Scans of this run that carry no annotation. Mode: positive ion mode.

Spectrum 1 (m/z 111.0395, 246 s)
#mass/charge,int
99.017,93
97.029,100
93.902,33
88.023,97
87.003,81
79.021,74

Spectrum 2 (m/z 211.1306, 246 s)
#mass/charge,int
195.133,12
192.926,34
183.138,55
182.093,41
175.146,32
157.024,55
151.981,51
136.116,44
135.117,100
130.085,53
123.112,53
99.043,55
95.081,43
89.056,44

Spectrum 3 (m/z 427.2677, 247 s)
#mass/charge,int
427.266,100
425.243,26
411.274,26
409.244,26
408.111,32
375.218,32
324.145,29
301.168,25
273.103,30
247.075,25
212.086,29
180.105,34
161.093,28
147.042,31

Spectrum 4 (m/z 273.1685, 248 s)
#mass/charge,int
273.172,100
265.739,21
263.117,27
260.974,8
259.112,21
257.243,26
227.129,25
227.096,54
215.125,35
194.997,26
155.070,25
125.094,32
109.059,24
97.100,27

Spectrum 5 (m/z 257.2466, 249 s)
#mass/charge,int
257.243,69
244.141,41
240.179,58
239.126,40
236.939,44
231.049,38
198.093,40
173.102,40
164.082,66
163.076,100
117.086,36
115.075,37
109.101,43
105.034,47

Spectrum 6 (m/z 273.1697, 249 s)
#mass/charge,int
273.166,99
271.260,47
257.248,63
210.962,61
197.931,75
189.039,80
180.912,69
178.870,100
156.119,71
155.075,54
149.142,66
126.090,81
123.041,89
99.047,90

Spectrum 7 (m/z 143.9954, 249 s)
#mass/charge,int
143.994,100
131.958,47
125.989,71
121.963,45
97.119,18
84.960,88

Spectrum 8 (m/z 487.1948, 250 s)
#mass/charge,int
449.305,73
325.145,100
313.093,64
303.162,57
293.119,50
292.065,63
237.098,51
225.022,62
223.001,50
195.030,51
178.068,52
141.092,57
131.087,53
103.051,50

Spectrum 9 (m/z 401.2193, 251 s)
#mass/charge,int
382.149,83
323.219,80
322.151,85
265.081,72
249.108,78
234.190,83
207.104,77
167.108,100
147.040,80
133.097,94
125.096,94
121.064,90
117.069,74
97.102,75

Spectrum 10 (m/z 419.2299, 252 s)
#mass/charge,int
403.251,48
402.222,100
401.216,91
383.201,91
267.102,49
231.125,75
228.124,42
214.109,63
213.109,68
197.120,52
194.096,47
187.059,47
172.820,45
85.103,51

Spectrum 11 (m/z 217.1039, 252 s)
#mass/charge,int
217.102,100
176.937,42
130.049,56
116.003,34
95.085,42

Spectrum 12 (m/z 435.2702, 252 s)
#mass/charge,int
435.272,100
433.158,42
417.229,35
401.212,40
358.714,42
345.122,38
271.987,40
245.140,40
213.111,35
203.102,36
183.098,46
177.064,54
157.084,36
129.074,40

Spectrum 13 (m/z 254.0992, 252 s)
#mass/charge,int
239.145,33
239.127,60
235.930,33
235.092,33
233.122,58
202.010,34
199.127,34
190.965,35
172.097,100
167.160,40
163.079,35
105.071,40
100.039,53
87.042,40

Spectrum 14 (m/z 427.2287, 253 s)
#mass/charge,int
427.231,100
425.250,19
393.227,18
247.038,23
245.142,18
212.083,25
211.088,33
195.105,18
193.028,21
184.075,23
168.063,23
161.129,19
135.121,26
109.063,23

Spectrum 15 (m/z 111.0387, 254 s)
#mass/charge,int
108.879,49
100.017,56
99.014,100
97.025,29

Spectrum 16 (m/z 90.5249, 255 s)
#mass/charge,int
88.021,100
85.518,60

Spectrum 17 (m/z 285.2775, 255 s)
#mass/charge,int
285.275,100
269.205,56
245.068,78
244.088,82
239.151,62
207.196,70
203.107,69
202.185,62
202.114,69
156.045,64
128.113,61
125.114,57
107.090,62
97.069,63

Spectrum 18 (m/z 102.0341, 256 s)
#mass/charge,int
97.029,74
88.022,87
88.007,62
84.957,87
79.018,100

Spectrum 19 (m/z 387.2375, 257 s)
#mass/charge,int
387.239,100
351.222,51
351.177,41
333.009,42
261.128,42
227.185,46
187.076,43
181.118,48
176.018,42
147.117,68
125.096,40
124.075,42
107.049,48
95.048,42

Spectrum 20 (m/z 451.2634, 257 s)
#mass/charge,int
451.267,100
449.252,54
433.260,36
415.238,28
411.205,28
392.182,32
347.111,34
327.101,37
281.138,29
265.140,30
261.115,34
239.089,30
231.170,28
191.075,29

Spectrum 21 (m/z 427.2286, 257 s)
#mass/charge,int
427.228,100
425.248,25
425.211,13
395.274,18
385.178,12
310.103,15
295.154,12
253.124,13
212.089,13
198.023,17
167.105,16
135.042,15
131.091,14
117.093,14

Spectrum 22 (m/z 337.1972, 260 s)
#mass/charge,int
337.198,100
280.195,34
265.052,33
261.115,27
257.224,29
225.141,34
223.129,38
223.099,30
211.060,27
204.106,41
201.160,28
191.927,36
123.046,31
97.100,42

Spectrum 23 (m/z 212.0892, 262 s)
#mass/charge,int
207.860,21
194.018,72
188.004,97
160.124,69
151.972,26
148.185,43
133.968,82
131.894,64
130.084,100
83.022,54

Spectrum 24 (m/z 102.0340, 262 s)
#mass/charge,int
97.027,100
88.021,38
84.960,60
79.023,33

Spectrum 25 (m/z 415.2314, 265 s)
#mass/charge,int
415.232,100
399.245,22
337.205,24
305.127,26
294.100,33
263.091,23
227.122,26
214.100,26
198.132,23
172.107,25
171.099,29
137.120,23
113.067,26
109.061,25

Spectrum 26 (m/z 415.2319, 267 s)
#mass/charge,int
415.230,100
352.182,31
340.172,31
312.970,29
273.152,26
234.951,27
229.137,27
211.135,28
181.048,28
163.113,33
153.094,37
151.039,31
141.090,32
125.096,46

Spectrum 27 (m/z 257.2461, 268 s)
#mass/charge,int
257.244,100
244.091,49
236.097,45
218.004,43
200.003,48
193.249,45
178.110,40
151.149,47
145.048,42
125.096,40
101.057,48
95.083,45
85.100,46
83.049,49

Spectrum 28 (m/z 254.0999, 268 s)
#mass/charge,int
254.098,100
243.116,41
237.187,44
235.210,28
232.126,23
213.011,33
212.092,39
209.046,26
197.123,28
196.056,24
173.880,25
172.095,58
171.076,36
110.961,20

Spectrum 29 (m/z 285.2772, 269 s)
#mass/charge,int
275.071,52
257.122,69
250.188,79
226.102,55
224.175,71
209.118,100
198.015,68
181.142,54
163.144,65
131.085,70
123.121,79
101.059,63
97.993,57
95.085,61

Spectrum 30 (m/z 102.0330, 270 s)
#mass/charge,int
100.007,47
99.941,23
97.030,100
91.927,32
88.022,54
84.963,32
79.017,62

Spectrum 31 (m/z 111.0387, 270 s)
#mass/charge,int
100.029,26
99.014,80
98.857,7
97.030,35
96.012,35
88.023,100
87.000,61
79.014,31

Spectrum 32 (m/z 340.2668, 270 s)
#mass/charge,int
338.269,50
338.104,61
323.244,100
322.070,51
306.181,55
297.097,79
277.182,61
274.126,60
242.154,69
229.138,49
187.068,52
157.084,44
139.073,61
85.100,45

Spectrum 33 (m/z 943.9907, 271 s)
#mass/charge,int
943.983,100
906.898,49
828.269,45
717.144,51
671.701,43
499.154,42
486.861,43
385.120,41
331.115,39
327.134,45
321.242,52
246.124,55
241.193,47
192.104,41

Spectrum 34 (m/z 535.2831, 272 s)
#mass/charge,int
535.276,70
533.298,100
515.496,67
507.193,52
408.228,63
398.879,71
380.829,66
359.192,51
337.143,50
317.172,86
259.150,53
173.972,51
149.091,51
117.093,60

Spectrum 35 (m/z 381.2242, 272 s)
#mass/charge,int
381.225,100
379.298,43
379.249,53
367.308,39
363.303,35
341.189,45
337.162,47
268.116,36
244.107,54
207.064,37
139.052,37
133.091,47
109.099,39
88.076,39

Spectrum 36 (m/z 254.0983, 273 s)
#mass/charge,int
254.099,70
239.144,30
229.926,37
222.061,34
221.161,30
214.016,36
194.076,48
182.053,34
172.096,100
139.073,24
138.067,26
137.095,28
99.987,26
95.046,36

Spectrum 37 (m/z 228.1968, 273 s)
#mass/charge,int
228.193,100
211.927,37
211.171,41
193.162,57
178.126,42
175.152,49
175.111,51
173.118,37
169.913,64
151.125,45
135.116,57
109.045,56
91.056,38
90.974,51

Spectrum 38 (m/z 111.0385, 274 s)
#mass/charge,int
111.040,35
108.987,4
102.035,17
101.001,8
99.013,42
98.035,16
97.028,95
96.012,21
91.984,4
90.008,5
88.022,100
87.005,16
74.975,16

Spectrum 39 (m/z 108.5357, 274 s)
#mass/charge,int
98.895,45
86.006,100

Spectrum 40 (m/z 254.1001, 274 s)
#mass/charge,int
254.098,84
219.170,52
213.014,42
199.099,37
195.002,37
186.109,35
182.131,30
181.121,88
175.148,48
172.097,100
154.966,34
141.134,48
125.129,33
111.047,45

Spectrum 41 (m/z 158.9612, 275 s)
#mass/charge,int
158.964,74
148.975,100
145.015,81
116.067,81
113.094,81

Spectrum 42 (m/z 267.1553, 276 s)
#mass/charge,int
237.089,72
231.131,63
229.107,100
226.970,62
209.008,79
186.114,86
181.126,69
175.183,89
160.043,76
140.074,90
129.071,68
123.039,79
110.104,68
99.047,73

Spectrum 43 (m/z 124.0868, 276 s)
#mass/charge,int
124.084,100
109.072,50
106.991,37
100.037,73
99.977,12
91.024,56
88.949,19

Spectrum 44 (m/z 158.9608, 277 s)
#mass/charge,int
147.088,66
117.959,59
97.968,100

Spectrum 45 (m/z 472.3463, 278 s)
#mass/charge,int
472.342,100
455.321,50
435.208,50
412.169,48
355.157,42
315.173,60
308.201,45
227.135,42
225.126,48
187.112,43
173.156,81
171.105,55
133.084,53
109.109,62

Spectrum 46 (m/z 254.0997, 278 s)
#mass/charge,int
254.100,70
215.014,29
213.014,33
196.140,27
195.134,38
194.190,36
194.079,30
186.112,31
176.041,30
172.097,100
141.953,35
141.168,36
126.070,28
98.988,30

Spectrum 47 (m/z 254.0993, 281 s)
#mass/charge,int
254.099,100
246.124,54
241.956,46
217.077,38
213.009,48
212.002,44
195.174,45
185.150,42
177.164,44
173.097,41
172.097,92
128.986,52
119.871,52
109.066,33

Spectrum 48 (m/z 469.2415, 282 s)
#mass/charge,int
469.240,100
467.277,41
467.246,41
453.325,66
411.081,38
408.228,42
408.120,44
355.191,37
300.134,46
267.167,44
231.197,38
170.993,44
169.996,48
158.123,39

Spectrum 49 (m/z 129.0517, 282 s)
#mass/charge,int
129.053,84
111.040,48
106.872,100
97.025,72
87.044,72

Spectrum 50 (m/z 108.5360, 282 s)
#mass/charge,int
99.015,59
98.009,23
97.029,68
96.008,66
87.004,100
78.001,38

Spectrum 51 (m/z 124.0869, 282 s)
#mass/charge,int
124.090,100
121.038,26
106.997,9
100.032,24
97.010,17
93.082,13
91.026,32
88.024,68
82.023,46

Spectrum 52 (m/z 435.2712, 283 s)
#mass/charge,int
435.265,100
433.265,80
433.206,75
417.278,66
399.239,72
368.223,91
360.157,66
314.011,75
294.175,70
289.144,80
263.127,78
245.155,82
240.175,97
121.067,80

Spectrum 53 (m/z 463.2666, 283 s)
#mass/charge,int
463.270,100
377.894,66
292.214,70
263.120,55
245.149,53
225.126,67
211.120,53
205.132,69
191.996,53
189.077,54
185.118,54
160.116,53
125.083,52
90.978,56

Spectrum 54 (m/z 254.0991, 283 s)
#mass/charge,int
245.046,26
235.122,28
212.947,14
181.198,36
176.115,18
173.111,22
172.093,100
165.000,31
137.134,35
120.089,35
109.063,25
95.050,43
83.919,31
82.074,40

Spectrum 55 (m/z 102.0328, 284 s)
#mass/charge,int
100.025,15
99.935,22
99.858,14
97.025,42
91.024,14
89.999,53
88.110,20
88.023,100
79.017,92

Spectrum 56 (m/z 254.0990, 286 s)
#mass/charge,int
254.098,100
249.064,27
239.149,41
236.114,31
235.165,29
219.206,38
213.992,39
195.099,29
186.022,32
183.068,56
172.093,74
171.141,28
112.075,40
97.993,28

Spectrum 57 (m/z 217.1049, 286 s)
#mass/charge,int
217.104,100
194.944,38
178.033,50
175.967,24
175.006,42
158.080,45
95.064,35

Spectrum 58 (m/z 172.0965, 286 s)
#mass/charge,int
160.058,98
149.942,73
148.975,84
130.962,74
114.088,90
112.953,74
97.993,100
87.042,50

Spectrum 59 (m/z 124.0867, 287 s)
#mass/charge,int
124.084,100
124.035,46
123.960,45
123.050,34

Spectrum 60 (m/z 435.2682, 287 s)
#mass/charge,int
435.273,100
416.264,32
415.228,47
395.322,49
393.194,34
360.723,31
332.165,39
326.013,36
235.125,34
229.146,40
205.101,35
187.100,28
181.080,35
172.097,37

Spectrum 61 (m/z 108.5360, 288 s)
#mass/charge,int
99.530,40
99.516,56
98.754,24
98.510,100
98.015,44
97.513,57
89.504,45

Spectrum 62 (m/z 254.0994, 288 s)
#mass/charge,int
254.096,100
241.113,45
237.224,62
210.116,50
196.995,34
177.130,38
165.092,44
161.094,33
154.082,37
151.108,33
139.071,35
105.071,37
95.085,32
83.089,38

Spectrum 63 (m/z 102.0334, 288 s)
#mass/charge,int
97.026,28
92.066,12
91.026,33
88.024,100
79.018,38

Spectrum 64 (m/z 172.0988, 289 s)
#mass/charge,int
163.037,81
148.980,66
143.068,55
140.976,83
138.023,78
136.992,89
135.922,88
130.964,100
125.987,64
114.099,83
91.056,81
87.044,100

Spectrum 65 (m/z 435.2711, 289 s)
#mass/charge,int
435.272,100
412.973,26
397.142,27
391.726,26
365.272,33
305.816,27
248.121,23
240.172,22
227.120,22
212.089,30
190.054,33
189.066,25
175.143,24
112.088,23

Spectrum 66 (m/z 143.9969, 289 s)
#mass/charge,int
125.023,86
121.965,54
112.033,100
103.954,73
102.009,44

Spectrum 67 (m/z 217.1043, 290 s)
#mass/charge,int
217.104,100
214.077,12
189.121,47
174.977,31
149.954,23
133.924,23
133.075,33
128.949,26
115.022,23
109.063,39
97.063,29

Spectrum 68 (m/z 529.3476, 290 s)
#mass/charge,int
529.354,100
527.193,32
519.490,32
491.804,36
488.863,34
487.124,34
474.207,36
393.120,38
386.194,34
365.242,40
268.211,36
241.116,41
223.129,34
165.092,48

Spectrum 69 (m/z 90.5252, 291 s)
#mass/charge,int
88.822,18
88.021,100

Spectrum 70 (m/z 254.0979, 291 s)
#mass/charge,int
254.098,43
245.099,29
213.917,43
213.104,33
213.005,42
179.114,38
172.120,28
172.094,100
161.061,46
155.975,36
134.904,27
129.087,34
121.106,54
99.118,31

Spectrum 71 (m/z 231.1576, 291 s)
#mass/charge,int
208.007,52
173.100,68
172.098,100
149.096,67
139.108,86
109.099,54
94.072,66
91.054,66
91.041,58

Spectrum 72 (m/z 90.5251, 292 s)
#mass/charge,int
90.527,54
88.392,15
88.023,100
79.002,50

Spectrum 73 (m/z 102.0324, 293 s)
#mass/charge,int
97.025,14
88.023,100
79.017,64

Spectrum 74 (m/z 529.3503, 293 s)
#mass/charge,int
529.351,100
512.329,27
494.448,35
485.529,25
485.104,29
412.283,24
353.137,28
351.250,28
293.136,27
291.097,27
222.040,31
184.118,25
171.099,25
161.129,27

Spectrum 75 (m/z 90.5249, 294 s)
#mass/charge,int
90.527,100
88.522,100
88.020,69
87.988,58
79.025,79

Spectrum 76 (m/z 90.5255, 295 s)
#mass/charge,int
90.526,66
88.024,52
79.016,100

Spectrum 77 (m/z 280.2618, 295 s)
#mass/charge,int
280.260,100
278.247,13
263.133,12
260.236,9
255.918,10
252.271,12
251.089,12
225.060,15
221.111,14
209.049,18
205.149,10
180.981,15
179.112,11
82.027,17

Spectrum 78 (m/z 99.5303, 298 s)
#mass/charge,int
90.525,50
88.024,100
81.518,12
79.020,57

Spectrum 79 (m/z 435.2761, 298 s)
#mass/charge,int
435.274,100
404.865,40
401.253,47
400.254,38
377.268,40
375.217,53
351.212,43
336.035,44
263.198,44
245.136,44
178.091,51
173.058,46
149.031,42
139.052,48

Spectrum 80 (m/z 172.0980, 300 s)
#mass/charge,int
172.097,89
163.040,67
155.063,35
153.948,83
149.961,68
149.940,70
148.978,100
137.957,68
97.991,79
85.063,50

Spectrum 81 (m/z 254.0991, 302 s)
#mass/charge,int
254.099,100
246.133,31
237.184,24
233.030,22
224.039,39
207.064,42
194.955,21
191.138,28
186.104,28
173.100,44
172.095,54
155.174,27
151.108,23
121.100,21

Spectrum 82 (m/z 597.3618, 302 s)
#mass/charge,int
597.358,100
595.359,47
595.291,73
483.245,43
338.982,53
313.709,53
291.118,40
270.148,44
254.093,42
217.118,46
183.100,41
181.121,44
179.106,42
177.122,42

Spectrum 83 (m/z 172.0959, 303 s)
#mass/charge,int
167.955,57
149.028,60
148.974,86
140.955,46
135.084,36
130.991,14
130.976,33
114.090,100
109.962,47
104.087,11
87.096,17
87.047,54

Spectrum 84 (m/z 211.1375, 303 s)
#mass/charge,int
211.141,100
195.995,49
193.122,70
187.999,46
181.094,50
175.109,41
175.035,51
150.064,47
149.009,52
135.130,52
114.094,50
105.038,60
102.981,54
80.945,45

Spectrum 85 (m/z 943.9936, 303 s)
#mass/charge,int
943.994,100
896.553,22
875.206,24
860.862,23
641.360,33
540.120,21
435.262,25
411.278,23
373.179,19
369.150,19
246.086,19
219.100,22
212.089,24
193.125,24

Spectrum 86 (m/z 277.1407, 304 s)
#mass/charge,int
277.141,100
243.126,34
241.196,33
240.209,31
237.935,38
208.007,47
204.094,28
203.136,26
185.995,36
163.111,34
163.042,33
109.097,37
108.850,33
82.946,39

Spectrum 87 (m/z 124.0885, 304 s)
#mass/charge,int
124.087,100
107.953,41
90.016,32
81.070,32

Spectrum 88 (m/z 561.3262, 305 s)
#mass/charge,int
561.333,96
490.024,54
460.737,57
401.297,72
401.216,100
387.235,79
383.207,53
373.221,93
372.239,53
369.224,67
359.252,54
311.968,51
261.141,56
228.133,55

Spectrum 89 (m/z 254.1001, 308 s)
#mass/charge,int
254.098,100
230.952,19
218.979,23
213.011,49
195.077,24
177.116,34
172.097,57
157.059,32
152.094,38
137.090,27
125.094,23
109.099,28
90.980,31
87.045,27

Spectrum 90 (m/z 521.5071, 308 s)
#mass/charge,int
519.480,45
519.304,73
511.991,48
500.491,53
480.121,48
451.483,100
429.665,61
354.989,52
341.215,46
336.210,67
325.177,50
277.169,46
229.914,45
210.817,52

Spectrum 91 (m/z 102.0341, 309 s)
#mass/charge,int
102.035,40
100.031,17
97.029,100
88.981,15
88.026,71
84.963,53
79.018,53

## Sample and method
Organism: Homo sapiens
Instrument: maXis
Study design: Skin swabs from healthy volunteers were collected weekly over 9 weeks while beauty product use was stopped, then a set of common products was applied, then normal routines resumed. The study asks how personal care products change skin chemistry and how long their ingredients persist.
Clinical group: healthy
Material: skin swab, Foot
Time: week 0
Treatment: personal products before study
Method: C18 positive ESI, maXis Q-TOF
Project: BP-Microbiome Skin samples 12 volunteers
